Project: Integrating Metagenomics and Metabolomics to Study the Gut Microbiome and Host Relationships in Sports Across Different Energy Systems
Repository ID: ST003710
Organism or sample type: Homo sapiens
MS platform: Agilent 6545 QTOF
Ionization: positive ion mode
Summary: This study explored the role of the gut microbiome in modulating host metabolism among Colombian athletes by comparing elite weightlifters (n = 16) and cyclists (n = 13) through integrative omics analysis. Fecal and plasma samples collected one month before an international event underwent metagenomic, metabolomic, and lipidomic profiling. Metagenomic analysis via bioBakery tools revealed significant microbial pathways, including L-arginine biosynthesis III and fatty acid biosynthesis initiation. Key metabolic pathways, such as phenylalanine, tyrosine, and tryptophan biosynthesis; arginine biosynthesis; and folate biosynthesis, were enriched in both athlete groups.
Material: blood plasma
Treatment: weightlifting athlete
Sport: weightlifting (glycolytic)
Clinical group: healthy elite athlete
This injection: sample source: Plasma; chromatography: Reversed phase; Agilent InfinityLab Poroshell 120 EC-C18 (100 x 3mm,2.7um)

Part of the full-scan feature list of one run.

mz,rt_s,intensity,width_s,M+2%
757.590,969,3.8e3,9,-
717.558,969,2.2e3,13,-
736.576,969,1.6e3,6,-
177.112,969,1.5e3,6,-
678.506,969,1.5e3,15,-
405.373,970,5.2e3,6,-
815.694,970,3.5e3,114,-
496.413,970,1.7e3,8,-
612.470,971,5.3e3,4,-
645.467,971,5.0e3,6,-
769.647,971,2.5e3,13,-
748.530,972,2.8e3,113,-
743.538,972,2.5e3,16,-
80.940,972,2.4e3,28,-
849.651,972,1.7e3,47,-
535.399,973,5.2e3,6,-
677.559,973,4.0e3,18,-
666.641,973,3.8e3,20,-
820.677,973,1.6e3,11,-
408.370,973,1.5e3,10,-
263.237,974,7.4e3,4,-
253.253,974,6.6e3,5,-
568.442,974,6.2e3,5,-
579.404,974,4.3e3,6,-
57.935,974,3.5e3,38,-
590.453,974,3.2e3,16,-
119.086,974,2.0e3,12,-
81.070,974,1.6e3,10,-
856.715,975,2.1e3,35,-
111.117,975,1.9e3,12,-
133.101,975,1.9e3,8,-
721.593,975,1.7e3,19,-
817.613,975,1.6e3,6,-
738.541,975,1.5e3,12,-
551.467,975,1.5e3,10,-
419.352,975,1.3e3,11,-
159.065,976,8.7e3,4,-
724.531,976,3.2e3,34,-
441.322,976,3.0e3,6,-
565.446,976,2.7e3,6,-
824.609,976,2.5e3,38,-
884.505,976,2.0e3,11,-
675.510,976,1.9e3,25,-
127.149,976,1.9e3,12,-
678.562,976,1.8e3,18,-
825.654,976,1.4e3,14,-
495.405,977,8.4e3,5,-
839.635,977,4.4e3,182,-
477.395,977,3.1e3,17,-
116.972,977,2.2e3,26,-
391.343,977,2.2e3,13,-
533.457,977,1.6e3,19,-
584.475,977,1.4e3,8,-
758.277,977,1.3e3,11,-
524.418,978,6.1e3,5,-
309.280,978,4.2e3,20,-
733.611,978,3.6e3,49,-
800.670,978,2.8e3,112,-
541.447,978,2.7e3,13,-
716.522,978,2.1e3,9,-
520.432,978,2.0e3,15,-
773.686,978,1.8e3,9,-
898.610,978,1.7e3,12,-
552.198,978,1.7e3,6,-
768.714,978,1.3e3,8,-
575.469,979,9.0e3,6,-
89.060,979,2.8e3,115,-
756.637,979,1.8e3,16,-
736.577,979,1.7e3,15,-
506.431,979,1.5e3,7,-
769.496,979,1.2e3,7,-
284.296,980,5.6e3,6,-
642.631,980,4.7e3,6,-
804.597,980,3.0e3,10,-
742.619,980,2.7e3,6,-
207.175,980,1.6e3,9,-
658.523,980,1.4e3,5,-
866.496,980,1.3e3,5,-
570.913,981,2.4e3,4,-
717.581,981,2.1e3,9,-
543.429,981,1.8e3,5,-
791.603,981,1.6e3,13,-
536.166,981,1.5e3,12,-
480.390,982,5.9e3,4,-
197.190,982,3.7e3,4,-
898.316,982,2.4e3,16,-
762.687,982,2.3e3,11,-
123.117,982,2.1e3,5,-
858.543,982,1.5e3,9,-
589.445,982,1.4e3,11,-
773.626,983,6.2e3,17,-
548.902,983,2.9e3,5,-
875.653,983,1.6e3,6,-
846.638,983,1.5e3,9,-
1096.797,984,3.5e3,6,-
410.347,984,1.4e3,14,-
281.248,985,6.5e3,5,-
754.573,985,2.7e3,32,-
558.467,985,2.5e3,7,-
753.585,985,1.9e3,14,-
